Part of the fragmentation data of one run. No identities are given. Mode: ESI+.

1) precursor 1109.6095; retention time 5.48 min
strong (>30%): 415.317 433.328
medium (5-30%): 434.331 416.323 451.339 445.331 469.350 427.316 513.292 397.313 452.343 525.286 949.706 507.277 463.337 446.338 480.275 495.273

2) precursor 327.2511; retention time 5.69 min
strong (>30%): 280.297 312.324 137.063 310.309 110.101 277.179 325.325 311.310
medium (5-30%): 135.121 282.313 149.098 131.089 294.317 231.175 308.291 123.122 147.121 95.093

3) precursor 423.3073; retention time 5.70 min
strong (>30%): 369.277 213.165 199.151 370.283 184.074 227.143 161.135 185.132 159.121
medium (5-30%): 227.182 201.165 145.102 421.250 147.115 209.137 157.104 211.145 337.251

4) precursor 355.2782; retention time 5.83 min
strong (>30%): 336.325 109.106 305.210 245.224 121.106 147.118 95.092 133.103 107.090 353.314 263.239 135.119 105.073 161.137
medium (5-30%): 163.152 149.132 277.220 119.090

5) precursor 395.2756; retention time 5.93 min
strong (>30%): 395.274
medium (5-30%): 393.229 263.257 184.074
weak (<5%): 262.248 321.298 264.272 175.151 265.275 157.100 145.106 277.276 338.206 305.295 279.264 95.092 322.307 121.108

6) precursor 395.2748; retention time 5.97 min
strong (>30%): 395.274 379.296 295.244 199.150 211.153 187.152 133.103 159.121 185.135 213.164 157.105 227.179
medium (5-30%): 95.091 253.194 161.135 361.283 393.259 293.217

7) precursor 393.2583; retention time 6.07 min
strong (>30%): 322.312 393.259
medium (5-30%): 323.312 391.247 278.284 184.076 121.108 227.177 133.107 305.302 264.242 319.302 119.086 262.260 320.297 276.262 213.165
weak (<5%): 108.082

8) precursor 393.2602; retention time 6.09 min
strong (>30%): 322.309 393.259
medium (5-30%): 323.316
weak (<5%): 107.086 391.250 321.316 279.272 278.280 143.085 184.075

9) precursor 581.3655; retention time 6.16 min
strong (>30%): 184.075 581.363
weak (<5%): 185.078 579.340

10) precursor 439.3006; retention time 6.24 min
strong (>30%): 439.302
medium (5-30%): 184.073 437.293
weak (<5%): 437.263 383.293 95.092 119.088 145.097 149.138 213.154 201.163 131.089 123.081 385.298 293.212 159.079 295.264 381.309

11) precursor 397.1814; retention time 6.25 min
strong (>30%): 397.181 264.268 266.283 337.159 307.309 281.279 265.270 253.104
medium (5-30%): 267.286 308.312 99.085 310.310 282.285 278.283 394.377 351.337 395.264 395.380

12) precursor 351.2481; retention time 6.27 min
strong (>30%): 351.250
medium (5-30%): 107.089 145.104 133.103 349.227 171.118 319.219 117.071 135.088 161.134 179.072 109.102
weak (<5%): 163.149 111.127 147.122 121.101 167.031 149.135

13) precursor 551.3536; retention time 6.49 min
strong (>30%): 551.354
medium (5-30%): 184.075
weak (<5%): 104.111 185.078 171.066 465.249 425.214 199.096 125.004

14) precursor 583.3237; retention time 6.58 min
strong (>30%): 155.013 581.364 341.305 184.075
medium (5-30%): 98.987 242.083 95.090 109.105 580.333 342.309 301.144 341.259 267.267 243.029 429.325 154.958 137.135 173.026

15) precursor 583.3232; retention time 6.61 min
strong (>30%): 581.366 155.015 184.077 341.303
medium (5-30%): 301.142 267.268 342.310 98.989 580.332 305.210 255.121 186.152 161.106 95.095 521.342 242.070 301.113 146.058

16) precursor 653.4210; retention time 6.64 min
strong (>30%): 184.075 653.423
medium (5-30%): 651.394 185.076 351.253
weak (<5%): 321.241

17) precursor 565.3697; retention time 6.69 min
strong (>30%): 565.369
medium (5-30%): 184.075 242.081
weak (<5%): 563.358 377.234 547.355 243.084 171.064 109.104 185.081 104.107 125.002 281.172 155.076 465.241 395.260 199.093 351.245

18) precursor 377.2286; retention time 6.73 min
strong (>30%): 377.228
medium (5-30%): 375.242 133.101 121.095
weak (<5%): 159.120 183.124 277.187 155.096 105.072 119.018 107.085 169.105 110.102 157.100 161.141 139.007 329.193 165.133

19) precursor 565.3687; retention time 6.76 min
strong (>30%): 565.369 184.076
medium (5-30%): 242.078 563.354 278.187
weak (<5%): 104.112 563.438 548.352 279.189 171.120 299.253 351.240 175.154 307.230 309.243 282.139 130.088 163.113

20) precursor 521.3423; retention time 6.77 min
strong (>30%): 521.344 184.074
medium (5-30%): 104.110
weak (<5%): 519.287 519.334 430.297 381.190 377.271 159.115 259.102 171.063 212.137 125.000 489.296 341.310 111.046 149.137 402.298

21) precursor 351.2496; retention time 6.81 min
strong (>30%): 351.247
medium (5-30%): 184.075 264.267
weak (<5%): 349.238 336.297 147.122 205.107 133.106 349.192 173.140 157.100 175.150 95.093 205.137 219.103 229.072 179.147 237.133

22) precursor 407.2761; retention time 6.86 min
strong (>30%): 407.278
medium (5-30%): 377.270 363.233 405.242 184.075 346.274 109.103 294.309 167.077 335.341 195.122 159.121 169.025
weak (<5%): 378.238 147.088 237.134 151.114 165.131

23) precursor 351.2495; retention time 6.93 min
strong (>30%): 189.018 271.093
medium (5-30%): 184.075 264.269 351.251 171.008 272.102 349.238
weak (<5%): 190.021 145.101

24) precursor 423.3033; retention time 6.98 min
strong (>30%): 423.306
medium (5-30%): 421.252 294.314 421.298 292.297 335.348 149.137 107.093 309.319 335.199 207.139 171.112 175.105 185.084 201.164 243.165 365.169 125.101

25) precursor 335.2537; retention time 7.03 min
strong (>30%): 335.251
medium (5-30%): 150.029 151.028 123.049 184.082 133.101 107.087 333.236 135.120 163.148 217.195 331.187 105.071 147.116 179.076 163.055 319.256 219.173

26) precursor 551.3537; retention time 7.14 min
strong (>30%): 551.355 549.337 184.074
medium (5-30%): 415.310 549.282 257.102 197.080 107.088 313.270 416.317 215.182 223.100 297.135 195.102 397.308
weak (<5%): 251.101 273.178 163.145

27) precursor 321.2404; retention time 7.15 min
strong (>30%): 149.027
medium (5-30%): 107.091 121.103 123.087 319.233 105.074 112.119 319.304 123.119 149.119 150.030 117.051 139.118 147.106 223.172 187.149 132.010 95.085

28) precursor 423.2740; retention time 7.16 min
strong (>30%): 423.276 267.123
medium (5-30%): 421.291 281.135 421.256 189.161 391.269 335.216 295.145 119.090 405.320 325.161 99.084 173.130 195.084 145.107 335.282 267.082

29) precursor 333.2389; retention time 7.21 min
strong (>30%): 333.238
medium (5-30%): 149.025 95.089
weak (<5%): 109.108 123.123 119.089 257.254 313.279 314.277 189.154 205.051 203.094 313.191 95.066 257.209 331.208 109.094 150.030

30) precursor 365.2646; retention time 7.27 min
strong (>30%): 365.263
medium (5-30%): 159.120 107.092 187.151 145.105 227.180 173.131 241.195 213.166 109.105 157.110 215.184 161.135 105.074 185.129 133.105 117.073 147.111

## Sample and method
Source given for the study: animalia
Mass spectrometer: maXis
Preparation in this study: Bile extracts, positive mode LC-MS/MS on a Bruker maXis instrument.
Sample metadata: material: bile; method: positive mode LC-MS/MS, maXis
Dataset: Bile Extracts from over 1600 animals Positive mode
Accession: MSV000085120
